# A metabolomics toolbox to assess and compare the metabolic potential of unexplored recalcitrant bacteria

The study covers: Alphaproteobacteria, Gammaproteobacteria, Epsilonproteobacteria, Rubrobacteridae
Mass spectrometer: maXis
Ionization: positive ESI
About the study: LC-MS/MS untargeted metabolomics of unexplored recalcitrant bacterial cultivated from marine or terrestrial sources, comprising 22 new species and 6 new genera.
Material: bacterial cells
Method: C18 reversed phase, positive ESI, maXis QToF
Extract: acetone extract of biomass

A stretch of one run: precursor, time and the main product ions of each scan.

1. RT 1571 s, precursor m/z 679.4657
MZ	Height (%)
283.2623	1
309.2775	2
310.2797	1
677.4670	2
679.4655	100

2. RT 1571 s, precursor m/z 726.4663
MZ	Height (%)
692.4744	100
692.9761	85
693.4773	35
693.9786	12
694.4778	4

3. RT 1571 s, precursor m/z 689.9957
MZ	Height (%)
69.0697	3
81.0696	5
95.0854	4
97.1004	3
271.1509	3
309.2782	100
310.2816	20
311.2851	3

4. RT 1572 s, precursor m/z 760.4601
MZ	Height (%)
692.4738	100
692.9756	77
693.4758	30
693.9792	13

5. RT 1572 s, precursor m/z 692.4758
MZ	Height (%)
309.2786	5
310.2820	1
692.4744	100

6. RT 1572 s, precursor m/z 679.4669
MZ	Height (%)
283.2620	2
309.2790	2
310.2819	1
677.4711	1
679.4659	100

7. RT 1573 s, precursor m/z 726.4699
MZ	Height (%)
692.4750	100
692.9763	82
693.4780	37
693.9799	12

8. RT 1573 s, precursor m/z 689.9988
MZ	Height (%)
69.0695	4
83.0852	5
265.2516	3
309.2783	100
310.2817	22

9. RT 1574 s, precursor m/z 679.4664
MZ	Height (%)
283.2624	2
309.2788	2
310.2819	1
677.4695	1
679.4656	100

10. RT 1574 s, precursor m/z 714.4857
MZ	Height (%)
309.2774	4
679.4662	59
679.9684	42
680.4701	19
680.9714	8
714.4874	100

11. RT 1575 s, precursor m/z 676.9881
MZ	Height (%)
283.2629	100
284.2646	16
309.2780	71
310.2814	15

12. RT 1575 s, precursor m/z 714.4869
MZ	Height (%)
265.9621	1
309.2781	4
679.4650	11
679.9667	11
680.4678	5
680.9716	2
714.4865	100

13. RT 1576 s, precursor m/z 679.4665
MZ	Height (%)
283.2630	1
309.2775	1
677.4786	1
679.4651	100

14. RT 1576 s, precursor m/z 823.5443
MZ	Height (%)
307.2618	2
309.2779	2
823.5434	100

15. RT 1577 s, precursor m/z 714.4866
MZ	Height (%)
309.2782	4
310.2819	1
679.4663	2
679.9700	2
680.4725	1
714.4875	100

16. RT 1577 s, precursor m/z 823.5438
MZ	Height (%)
307.2632	1
309.2782	3
823.5455	100

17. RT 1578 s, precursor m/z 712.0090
MZ	Height (%)
69.0693	5
81.0693	5
83.0852	4
129.9871	4
309.2787	100
310.2823	22
679.4668	17
679.9687	11
712.0093	5

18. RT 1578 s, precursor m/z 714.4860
MZ	Height (%)
309.2782	5
310.2810	1
679.4667	1
714.4865	100

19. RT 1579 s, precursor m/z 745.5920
MZ	Height (%)
714.4865	87
714.9883	59
715.4898	19
715.9898	3
743.5793	5
745.5925	100

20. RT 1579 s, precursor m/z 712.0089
MZ	Height (%)
69.0695	4
83.0852	4
95.0858	3
271.1519	3
309.2780	100
310.2816	23
311.2845	3
712.0097	5

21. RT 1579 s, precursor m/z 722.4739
MZ	Height (%)
309.2762	3
686.4521	3
692.4709	6
720.5807	10
722.4742	100

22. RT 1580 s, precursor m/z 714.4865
MZ	Height (%)
309.2788	6
310.2824	2
714.4871	100

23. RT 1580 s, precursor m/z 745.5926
MZ	Height (%)
714.4863	97
714.9880	70
715.4907	21
745.5923	100

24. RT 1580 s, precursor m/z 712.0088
MZ	Height (%)
67.0541	3
83.0854	4
95.0857	4
97.1006	3
271.1512	3
309.2782	100
310.2813	20
712.0104	4

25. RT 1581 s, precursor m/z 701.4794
MZ	Height (%)
226.9502	1
283.2624	2
309.2776	2
699.4825	3
701.4792	100

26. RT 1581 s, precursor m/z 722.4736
MZ	Height (%)
692.4720	5
720.5811	13
722.4741	100

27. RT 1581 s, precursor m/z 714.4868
MZ	Height (%)
309.2784	6
310.2819	1
714.4865	100

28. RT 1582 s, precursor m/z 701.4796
MZ	Height (%)
283.2624	2
284.2660	1
309.2788	3
699.4818	1
701.4785	100

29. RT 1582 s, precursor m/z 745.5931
MZ	Height (%)
714.4861	100
714.9886	68
715.4897	22
715.9915	3
745.5927	86

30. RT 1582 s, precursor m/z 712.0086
MZ	Height (%)
69.0694	4
81.0697	3
83.0848	3
95.0854	4
271.1506	3
309.2782	100
310.2816	20
311.2854	3
712.0083	4

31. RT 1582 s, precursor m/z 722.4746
MZ	Height (%)
309.2779	3
720.5820	13
722.4742	100

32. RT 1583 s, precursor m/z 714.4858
MZ	Height (%)
309.2784	7
310.2824	2
714.4868	100

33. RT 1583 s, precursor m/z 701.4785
MZ	Height (%)
226.9509	1
283.2625	2
284.2675	1
309.2783	2
310.2824	1
701.4793	100

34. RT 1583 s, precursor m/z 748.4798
MZ	Height (%)
714.4874	100
714.9895	83
715.4907	36
715.9927	13
716.4950	3
745.5927	5
746.5966	23

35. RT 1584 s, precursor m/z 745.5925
MZ	Height (%)
714.4875	100
714.9887	68
715.4904	22
715.9937	3
745.5931	69

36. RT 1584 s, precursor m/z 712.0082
MZ	Height (%)
69.0697	4
83.0852	5
95.0856	4
309.2788	100
310.2824	22
709.4655	4
709.9680	4
712.0089	4

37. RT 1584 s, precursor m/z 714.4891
MZ	Height (%)
309.2787	6
310.2820	2
714.4874	100

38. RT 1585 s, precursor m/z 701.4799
MZ	Height (%)
283.2632	3
284.2661	1
309.2782	2
310.2827	1
701.4787	100

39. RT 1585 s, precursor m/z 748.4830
MZ	Height (%)
714.4859	100
714.9880	75
715.4895	39
715.9901	14
716.4943	4
745.5914	4
746.5949	20

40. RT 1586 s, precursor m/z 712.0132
MZ	Height (%)
69.0696	6
83.0850	4
95.0854	4
97.1010	3
309.2784	100
310.2809	22
709.4634	6
709.9679	6
710.4705	4
712.0089	5

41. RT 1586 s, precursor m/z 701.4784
MZ	Height (%)
226.9509	1
283.2628	2
284.2658	1
309.2788	2
701.4786	100

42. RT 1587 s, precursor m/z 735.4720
MZ	Height (%)
309.2783	10
701.4794	100
701.9804	91
702.4806	28
702.9822	9

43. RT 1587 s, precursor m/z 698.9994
MZ	Height (%)
283.2624	100
284.2675	21
309.2785	86
310.2814	22

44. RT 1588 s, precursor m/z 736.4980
MZ	Height (%)
309.2773	5
701.4788	30
701.9809	23
702.4813	13
702.9854	5
736.4991	100

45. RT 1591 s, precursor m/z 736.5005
MZ	Height (%)
309.2781	5
310.2818	1
701.4786	2
701.9802	1
702.4804	1
736.4993	100

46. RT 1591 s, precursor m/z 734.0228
MZ	Height (%)
69.0696	8
309.2783	100
310.2825	23
701.4794	20
701.9814	14
702.4801	7
734.0220	6

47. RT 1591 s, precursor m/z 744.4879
MZ	Height (%)
708.4612	10
708.9641	5
714.4872	11
714.9896	5
742.5732	7
744.4883	100

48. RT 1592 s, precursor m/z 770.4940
MZ	Height (%)
701.4814	4
736.4984	100
737.0018	76
737.5032	35
738.0042	13

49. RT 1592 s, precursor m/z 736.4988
MZ	Height (%)
309.2782	6
310.2809	1
736.4990	100

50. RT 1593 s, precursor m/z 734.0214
MZ	Height (%)
95.0854	4
271.1507	4
309.2786	100
310.2819	24
701.4769	4
734.0244	5

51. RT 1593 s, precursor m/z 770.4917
MZ	Height (%)
736.5005	100
737.0012	81
737.5027	34
738.0037	16
738.5064	4

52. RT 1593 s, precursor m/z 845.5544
MZ	Height (%)
736.5032	5
845.5577	100

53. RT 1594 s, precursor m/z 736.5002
MZ	Height (%)
309.2785	7
310.2825	2
736.4999	100

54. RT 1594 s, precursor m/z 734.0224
MZ	Height (%)
69.0698	3
81.0698	4
83.0854	3
95.0859	4
309.2786	100
310.2816	17
734.0220	6

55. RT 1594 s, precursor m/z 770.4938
MZ	Height (%)
736.5009	100
737.0020	82
737.5037	35
738.0060	12
738.5063	3

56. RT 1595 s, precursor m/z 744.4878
MZ	Height (%)
309.2775	2
310.2818	2
708.4620	3
714.4854	3
742.5734	3
744.4876	100

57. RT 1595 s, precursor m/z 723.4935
MZ	Height (%)
283.2623	2
309.2787	4
721.4984	2
723.4924	100

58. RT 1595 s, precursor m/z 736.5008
MZ	Height (%)
309.2785	6
310.2824	2
736.5009	100

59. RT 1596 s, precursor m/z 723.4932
MZ	Height (%)
283.2621	2
309.2785	4
723.4913	100

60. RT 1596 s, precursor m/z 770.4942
MZ	Height (%)
736.4986	100
737.0009	90
737.5023	35
738.0029	14
738.5060	5
